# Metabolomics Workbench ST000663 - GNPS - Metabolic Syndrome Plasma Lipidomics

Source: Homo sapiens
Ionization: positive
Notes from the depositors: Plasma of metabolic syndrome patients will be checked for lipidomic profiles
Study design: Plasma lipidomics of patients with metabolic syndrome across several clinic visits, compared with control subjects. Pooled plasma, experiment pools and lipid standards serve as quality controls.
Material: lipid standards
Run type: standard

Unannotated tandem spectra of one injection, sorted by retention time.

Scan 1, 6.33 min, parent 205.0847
181.977  30, 169.968  15, 163.969  100, 145.021  13, 119.976  86, 118.085  73, 103.007  34, 84.995  10, 81.072  20

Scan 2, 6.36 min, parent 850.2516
850.250  100, 815.215  11, 593.158  2, 503.105  3, 445.119  15, 429.085  12, 371.100  23, 355.069  39, 341.017  12, 297.083  3, 285.010  2, 281.052  7, 267.003  4, 223.064  4

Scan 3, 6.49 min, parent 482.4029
482.400  99, 465.131  8, 360.057  10, 335.944  10, 283.175  100, 281.052  3, 230.000  11, 225.055  11, 223.063  24, 194.081  10, 177.115  10, 89.059  7

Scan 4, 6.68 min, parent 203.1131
168.112  11, 161.064  42, 143.063  10, 143.053  54, 119.028  10, 119.020  32, 101.008  94, 82.998  100, 81.073  4

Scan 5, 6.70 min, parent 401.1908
401.192  100, 296.962  19, 289.061  17, 234.973  8

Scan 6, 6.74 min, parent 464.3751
464.379  100, 447.345  18, 447.311  18, 447.097  25, 435.310  18, 431.107  18, 429.094  48, 343.034  38, 342.003  27, 341.017  54, 207.033  25, 181.034  27, 165.040  37, 74.096  45

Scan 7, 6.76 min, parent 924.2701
924.270  100, 889.232  18, 519.140  4, 503.108  5, 445.121  22, 429.089  30, 371.102  35, 359.029  3, 355.071  38, 341.018  11, 297.082  3, 281.051  8, 267.000  3, 223.063  3

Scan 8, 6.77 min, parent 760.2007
760.200  100, 445.120  22, 429.089  20, 371.101  55, 359.031  2, 355.070  48, 341.018  12, 299.061  2, 297.086  3, 285.010  2, 281.053  7, 268.978  1, 266.999  5, 223.063  6

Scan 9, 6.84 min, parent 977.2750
977.285  100, 852.905  12, 69.047  18

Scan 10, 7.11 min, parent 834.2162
834.215  100, 445.121  17, 429.088  14, 371.100  32, 355.071  28, 341.017  10, 299.062  1, 297.092  1, 297.077  1, 281.050  5, 267.001  2, 223.063  4, 207.032  1, 147.069  1

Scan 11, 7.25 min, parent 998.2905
998.287  100, 963.250  18, 519.138  4, 503.108  12, 445.120  21, 429.089  23, 371.101  32, 355.070  28, 341.018  8, 299.062  2, 297.083  2, 281.052  7, 267.000  2, 223.063  2

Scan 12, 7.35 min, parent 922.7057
922.719  6, 532.487  3, 532.441  47, 515.414  100, 391.293  6, 391.280  4, 347.225  2, 329.215  16, 279.162  2, 143.016  7

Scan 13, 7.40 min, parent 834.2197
834.219  100, 519.140  1, 447.101  2, 445.120  18, 429.088  14, 371.102  32, 359.025  2, 355.070  29, 341.020  7, 299.061  2, 297.085  3, 281.051  7, 267.000  3, 223.063  4

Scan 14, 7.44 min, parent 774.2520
774.249  100, 652.008  2, 519.144  4, 503.100  3, 445.120  28, 429.088  13, 371.100  42, 355.069  41, 341.020  9, 299.062  3, 297.080  4, 281.051  6, 268.978  3, 266.999  3

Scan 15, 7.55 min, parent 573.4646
573.465  100, 453.180  4, 182.182  2, 59.063  30

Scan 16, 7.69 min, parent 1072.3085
1072.306  100, 1037.268  15, 577.124  2, 519.138  3, 503.107  7, 445.120  15, 429.088  15, 371.102  21, 355.070  22, 341.016  6, 299.062  1, 297.082  1, 281.051  5, 266.998  1

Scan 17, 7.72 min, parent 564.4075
547.404  7, 547.379  75, 458.021  5, 361.189  100, 193.001  5, 174.986  12, 120.978  3, 88.110  4

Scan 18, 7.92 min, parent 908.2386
908.238  100, 519.144  2, 503.107  2, 445.119  14, 429.087  11, 371.101  23, 359.027  1, 355.070  23, 341.017  6, 299.062  1, 297.083  2, 281.050  6, 266.999  2, 223.063  2

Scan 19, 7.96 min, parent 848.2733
848.271  100, 728.932  3, 621.902  4, 519.132  6, 445.120  17, 429.094  9, 429.077  9, 415.029  5, 371.100  22, 359.033  4, 355.069  31, 341.020  10, 281.049  5, 267.003  9

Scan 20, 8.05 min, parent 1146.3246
1146.325  100, 1111.285  14, 1095.255  1, 577.126  1, 519.138  2, 503.107  5, 445.119  13, 429.088  15, 371.101  17, 355.070  18, 341.016  4, 281.051  4, 266.998  1, 221.084  1

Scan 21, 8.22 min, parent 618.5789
618.571  78, 577.336  31, 228.267  5, 88.113  100, 88.077  23

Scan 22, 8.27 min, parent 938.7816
938.783  16, 548.502  45, 531.469  3, 531.426  3, 531.396  3, 475.411  44, 419.349  17, 408.311  4, 391.283  100, 390.040  3, 279.160  6, 167.070  3, 149.059  4, 149.022  14

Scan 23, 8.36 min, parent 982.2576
982.255  100, 519.138  3, 503.105  1, 445.119  14, 429.089  10, 415.031  1, 371.101  19, 355.069  18, 341.018  4, 299.063  1, 297.083  2, 281.049  3, 266.996  1, 223.065  1

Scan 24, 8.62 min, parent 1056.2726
1056.277  100, 519.146  1, 519.135  1, 503.105  2, 445.120  12, 429.090  9, 415.036  1, 371.103  17, 355.071  13, 341.018  4, 299.062  1, 297.083  1, 281.050  3

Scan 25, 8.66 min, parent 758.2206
758.221  100, 503.106  12, 429.088  8, 415.037  4, 359.031  1, 355.070  5, 341.018  7, 326.965  1, 299.061  3, 295.103  1, 281.051  13, 221.084  3, 207.033  1, 147.066  1

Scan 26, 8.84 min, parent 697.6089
697.605  100, 600.474  27, 413.264  7, 59.062  18

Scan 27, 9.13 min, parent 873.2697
873.274  100, 811.132  14, 810.989  5, 769.151  2, 59.062  5

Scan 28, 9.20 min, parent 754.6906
754.681  100, 737.509  17, 692.773  6, 88.113  19

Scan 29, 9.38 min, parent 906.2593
906.257  100, 889.232  2, 651.138  1, 577.123  1, 503.106  2, 429.087  19, 415.033  1, 359.028  1, 355.069  14, 341.018  5, 299.062  1, 295.101  1, 281.050  4, 221.083  3

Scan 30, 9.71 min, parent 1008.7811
1008.787  100, 963.728  81, 963.671  3, 955.603  5, 948.567  5, 948.518  2, 945.723  2, 945.532  2, 926.577  2, 823.460  2, 655.494  9, 291.233  8

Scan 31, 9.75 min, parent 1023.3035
1023.313  100, 961.143  3, 961.099  5, 857.157  5, 59.069  1, 59.064  6

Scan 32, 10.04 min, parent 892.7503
892.752  85, 875.720  45, 857.706  100, 845.669  71, 832.519  5, 827.661  74, 815.667  5, 815.624  12, 603.416  5, 593.388  15, 591.377  12, 575.375  26, 339.098  8, 323.100  16

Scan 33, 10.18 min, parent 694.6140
694.612  100, 677.581  28, 579.536  9, 485.395  7, 471.378  6, 457.368  15, 417.335  5, 265.252  6, 247.241  4, 219.139  5, 205.122  5, 191.179  5, 191.107  3, 153.091  4

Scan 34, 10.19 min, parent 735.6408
735.634  100, 717.469  2, 670.360  2, 368.966  3, 155.999  1, 59.062  15

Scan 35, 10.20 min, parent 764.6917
764.691  100, 579.528  11, 493.428  15, 102.128  55, 88.113  41

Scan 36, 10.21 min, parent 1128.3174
1128.318  100, 1111.303  2, 577.124  4, 503.100  5, 429.090  12, 415.038  4, 369.122  2, 359.034  2, 355.069  15, 341.014  3, 295.105  1, 281.050  2, 239.123  1, 221.081  2

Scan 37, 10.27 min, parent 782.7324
765.615  4, 747.709  3, 747.620  13, 702.526  4, 565.516  7, 551.504  15, 537.484  88, 523.472  100, 517.225  4, 509.453  89, 481.433  5, 481.424  8, 239.241  11, 225.222  4

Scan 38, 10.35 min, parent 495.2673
495.264  11, 413.266  100, 301.143  6, 103.131  6, 102.127  6

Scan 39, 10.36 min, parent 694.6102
694.608  100, 677.573  32, 579.546  11, 579.523  27, 485.398  4, 471.387  4, 457.367  21, 265.257  4, 205.138  3, 191.183  4, 191.107  6, 153.091  6, 135.085  7, 123.119  3

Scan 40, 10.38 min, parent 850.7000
850.692  62, 833.709  10, 833.675  45, 817.675  7, 817.636  40, 815.660  100, 803.607  15, 799.629  35, 787.589  6, 565.360  8, 561.360  12, 547.357  25, 533.343  6, 295.068  15

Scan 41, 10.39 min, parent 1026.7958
1026.798  100, 1009.711  7, 446.119  14, 445.122  30, 430.094  9, 429.089  31, 372.101  14, 371.104  31, 355.073  44, 341.018  12, 299.063  11, 281.051  15, 267.001  10, 223.066  11

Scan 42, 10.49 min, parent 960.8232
960.823  100, 957.753  1, 943.796  24, 925.783  11, 900.721  2, 841.491  1, 837.579  1, 709.532  2, 691.515  4, 689.499  1, 673.500  3, 671.482  1, 570.351  1, 208.968  1

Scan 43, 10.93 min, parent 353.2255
353.230  100, 293.000  6, 262.088  2, 232.976  2, 232.925  2, 232.915  3, 88.116  2

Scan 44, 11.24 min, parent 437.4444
437.446  24, 334.990  3, 317.028  13, 316.983  5, 274.972  25, 272.970  2, 256.963  100, 150.024  9, 149.023  7, 88.112  37

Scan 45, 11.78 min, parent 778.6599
778.656  81, 761.630  29, 743.621  100, 731.587  7, 725.615  7, 507.334  3, 491.343  24, 489.309  3, 479.306  4, 473.332  17, 253.042  3, 237.042  7, 221.048  12, 209.011  3

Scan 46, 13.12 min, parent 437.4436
420.312  3, 392.294  23, 377.249  12, 317.025  3, 274.974  13, 256.964  100, 150.027  4, 149.024  15, 88.113  39

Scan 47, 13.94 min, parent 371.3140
268.977  100, 266.979  9, 194.957  9, 184.963  9, 166.951  34, 164.953  7, 129.055  7

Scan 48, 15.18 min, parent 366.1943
366.195  17, 349.257  12, 279.093  100, 201.047  13, 88.113  50

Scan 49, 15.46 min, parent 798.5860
798.589  13, 408.321  2, 391.284  100, 279.160  8, 261.152  5, 167.034  7, 149.023  19

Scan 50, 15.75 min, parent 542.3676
542.373  100, 525.395  39, 525.327  8, 507.336  83, 495.304  19, 243.016  13, 241.003  3, 225.009  19, 177.113  2, 133.087  4

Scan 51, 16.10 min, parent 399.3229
399.324  73, 381.313  17, 356.978  12, 338.968  100, 274.974  8, 256.962  33, 199.079  3, 180.978  6

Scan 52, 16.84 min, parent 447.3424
447.346  100, 387.020  59, 149.023  100, 85.102  5

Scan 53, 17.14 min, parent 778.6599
778.658  86, 761.629  31, 760.637  3, 743.624  100, 725.616  6, 718.295  2, 507.343  2, 491.340  13, 473.329  13, 461.298  2, 253.035  2, 237.044  10, 221.048  10, 193.015  3

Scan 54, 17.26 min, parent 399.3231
399.328  74, 381.318  13, 356.982  21, 338.966  100, 299.164  5, 256.962  39, 173.098  4

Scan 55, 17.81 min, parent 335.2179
335.219  100, 274.970  2, 274.877  1, 256.960  10, 256.867  2, 249.900  6, 164.921  10, 149.022  15, 98.976  1, 88.113  3, 59.063  1

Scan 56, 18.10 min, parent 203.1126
186.111  6, 161.973  10, 161.068  35, 161.029  10, 143.056  39, 143.039  15, 143.018  22, 142.933  10, 142.031  5, 125.024  9, 119.018  21, 111.003  10, 101.008  100, 82.999  75

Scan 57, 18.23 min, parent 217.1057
217.106  96, 175.982  22, 173.077  11, 158.015  15, 157.019  70, 156.960  15, 155.993  11, 98.977  100, 83.050  5, 73.944  8, 56.968  16

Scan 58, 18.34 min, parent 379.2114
318.993  9, 276.980  11, 275.010  17, 274.973  22, 258.965  19, 257.003  14, 256.965  41, 250.978  8, 232.964  32, 214.954  100, 198.958  9, 196.943  16, 172.944  25, 149.026  9

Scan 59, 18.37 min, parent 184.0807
184.079  9, 161.064  34, 143.058  23, 143.017  15, 125.107  35, 124.021  47, 119.017  34, 101.010  100, 84.078  12, 82.999  37, 82.995  14, 71.953  5, 67.057  10, 56.061  5
